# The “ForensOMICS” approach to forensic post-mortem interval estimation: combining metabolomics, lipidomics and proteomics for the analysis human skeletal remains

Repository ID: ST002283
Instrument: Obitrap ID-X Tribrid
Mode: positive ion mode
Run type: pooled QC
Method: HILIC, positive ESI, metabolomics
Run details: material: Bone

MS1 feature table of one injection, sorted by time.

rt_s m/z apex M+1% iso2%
222 307.1373 9.1e4 - -
222 409.1836 9.0e4 - -
222 293.2431 8.8e4 - -
222 480.3447 8.5e4 - -
222 628.8824 8.0e4 - -
222 125.1071 7.4e4 - -
222 365.1575 7.4e4 - -
222 211.1438 2.7e5 - -
222 141.0656 2.0e5 - -
222 217.1543 1.1e5 - -
222 266.1110 8.4e4 - -
222 123.0914 7.9e4 - -
222 206.1748 7.2e4 - -
222 179.1176 5.7e4 - -
222 285.1554 5.5e4 - -
223 252.0952 1.3e5 - -
223 244.1289 9.3e4 - -
223 650.3952 6.5e4 65 -
223 254.1125 5.4e4 - -
224 286.1394 5.3e4 - -
225 114.1024 1.2e5 - -
225 308.1214 8.1e4 - -
227 105.0697 3.6e5 - -
227 122.0962 1.4e5 - -
227 135.0915 1.4e5 - -
227 240.1339 8.1e4 - -
227 176.1279 6.3e4 - -
229 593.0876 7.7e4 - -
229 865.5955 5.9e4 87 -
229 815.0773 5.4e4 - -
229 731.4579 1.4e5 - -
229 879.6112 1.2e5 - -
229 369.2500 1.2e5 - -
229 793.0637 8.6e4 - -
229 667.3080 7.2e4 - -
229 389.2576 7.0e4 - -
229 716.4355 6.6e4 - -
229 524.7083 6.6e4 - -
229 902.6277 6.1e4 - -
229 729.5909 5.2e4 - -
229 945.6504 5.1e4 - -
230 166.0973 2.3e5 - -
230 198.0792 1.7e5 - -
230 493.6501 1.2e5 - -
230 568.3997 8.2e4 - -
231 186.1235 9.1e4 - -
231 964.7130 8.9e4 - -
231 570.4569 8.1e4 - -
231 215.1751 1.2e5 - -
231 700.5559 8.3e4 - -
231 524.4515 7.2e4 - -
232 749.0373 1.1e5 - -
232 523.3352 1.1e5 - -
232 123.0914 9.9e4 - -
232 822.0712 9.7e4 - -
232 242.1496 6.5e4 - -
232 888.1104 5.7e4 - -
232 142.0973 3.0e5 - -
232 778.0451 1.6e5 - -
232 506.2604 1.5e5 - -
232 288.2530 6.1e4 - -
232 144.1017 5.9e4 - -
232 145.1333 5.6e4 - -
232 110.0598 5.3e4 - -
232 315.2639 5.3e4 - -
233 733.5175 3.9e5 - -
233 638.4707 2.8e5 - -
233 370.2088 2.5e5 13 -
233 563.0681 1.8e5 - -
233 668.4814 1.5e5 - -
233 646.4683 1.4e5 - -
233 712.5075 1.4e5 - -
233 577.3661 1.1e5 - -
233 563.7367 9.1e4 - -
234 665.4185 2.0e5 - -
234 506.3922 6.6e4 - -
234 775.9854 9.3e4 - -
234 567.0266 8.1e4 - -
234 523.6694 5.9e4 - -
234 345.2312 5.9e4 - -
234 321.1545 5.8e4 - -
235 476.3064 4.1e5 26 -
235 711.5042 3.6e5 93 -
235 601.9407 3.2e5 40 -
235 113.1071 3.1e5 - -
235 734.0192 3.1e5 - -
235 777.5434 2.2e5 - -
235 563.4025 1.9e5 - -
235 948.7181 1.7e5 72 -
235 244.1288 1.6e5 - -
235 816.6396 1.6e5 45 -
235 334.2221 1.2e5 - -
235 652.4109 1.2e5 - -
235 684.5612 1.1e5 - -
235 643.9072 1.1e5 - -
235 599.3792 1.1e5 79 -
235 526.4308 1.1e5 - -
235 229.1180 1.1e5 - -
235 821.5696 1.0e5 - -
235 788.6086 9.8e4 - -
235 552.6857 9.5e4 - -
235 270.1445 8.6e4 - -
235 243.1336 8.4e4 - -
235 612.5037 8.3e4 - -
235 185.0918 8.0e4 - -
235 651.4552 6.9e4 - -
235 444.2451 6.7e4 - -
235 760.4617 6.7e4 - -
235 616.9590 6.5e4 - -
235 622.4405 6.4e4 - -
235 284.1236 6.0e4 - -
235 452.3946 5.8e4 - -
235 411.2239 5.4e4 - -
235 477.2432 5.2e4 - -
235 754.4738 5.1e4 - -
235 770.0476 4.3e5 21 -
235 579.4257 4.1e5 32 -
235 520.3323 3.8e5 - -
235 505.3895 3.8e5 - -
235 645.9668 3.3e5 13 -
235 755.5303 2.9e5 45 -
235 527.9039 2.8e5 50 -
235 513.3866 2.8e5 61 -
235 813.5720 2.7e5 87 -
235 226.1183 2.5e5 - -
235 564.3583 2.5e5 26 -
235 125.1071 2.3e5 - -
235 577.7434 2.2e5 - -
235 283.1747 2.2e5 - -
235 548.3930 2.1e5 - -
235 687.4316 2.1e5 55 -
235 835.5852 2.1e5 - -
235 209.0917 2.0e5 - -
235 535.9013 1.9e5 - -
235 608.3846 1.9e5 - -
235 592.4191 1.9e5 - -
235 183.0761 1.8e5 - -
235 860.6656 1.8e5 - -
235 607.0945 1.7e5 - -
235 304.2995 1.7e5 - -
235 857.5981 1.6e5 109 -
235 621.3921 1.6e5 60 -
235 508.3252 1.5e5 - -
235 772.6134 1.5e5 - -
235 709.4446 1.5e5 48 -
235 327.2010 1.4e5 - -
235 665.9205 1.3e5 51 -
235 309.1531 1.3e5 - -
235 194.1173 1.3e5 - -
235 523.0005 1.3e5 - -
235 539.0489 1.2e5 68 -
235 438.3789 1.2e5 - -
235 182.0921 1.2e5 - -
235 734.5207 1.2e5 - -
235 538.0103 1.1e5 - -
235 696.4368 1.1e5 - -
235 876.6603 1.1e5 51 -
235 493.9846 1.1e5 - -
235 534.0519 1.1e5 - -
235 880.1125 1.1e5 64 -
235 578.4134 1.0e5 - -
235 483.8779 1.0e5 - -
235 640.5352 9.8e4 39 -
235 582.0363 9.5e4 - -
235 479.3094 9.3e4 - -
235 920.6864 9.0e4 59 -
235 596.5090 8.9e4 - -
235 740.4631 8.9e4 - -
235 843.5821 8.8e4 82 -
235 797.9986 8.5e4 - -
235 819.5095 8.5e4 - -
235 467.3010 8.3e4 - -
235 636.7793 8.2e4 - -
235 245.0950 8.1e4 - -
235 583.0753 8.0e4 116 -
235 248.1002 7.8e4 - -
235 596.7117 7.5e4 - -
235 157.0969 7.4e4 - -
235 464.4308 7.0e4 - -
235 468.3893 6.9e4 - -
235 489.3142 6.6e4 - -
235 343.1377 6.6e4 - -
235 594.9461 6.6e4 - -
235 181.0968 6.5e4 - -
235 555.8545 6.5e4 - -
235 732.4600 6.4e4 - -
235 567.6953 6.4e4 - -
235 722.5089 6.1e4 - -
235 305.3028 6.0e4 - -
235 238.0585 5.9e4 - -
235 455.2614 5.9e4 - -
235 924.1384 5.8e4 76 -
235 178.1223 5.7e4 - -
235 182.0809 5.6e4 - -
235 254.1119 5.4e4 - -
236 172.1078 3.8e5 - -
236 146.1173 2.8e5 - -
236 904.6917 1.9e5 - -
236 138.1023 8.3e4 - -
236 555.3131 7.1e4 - -
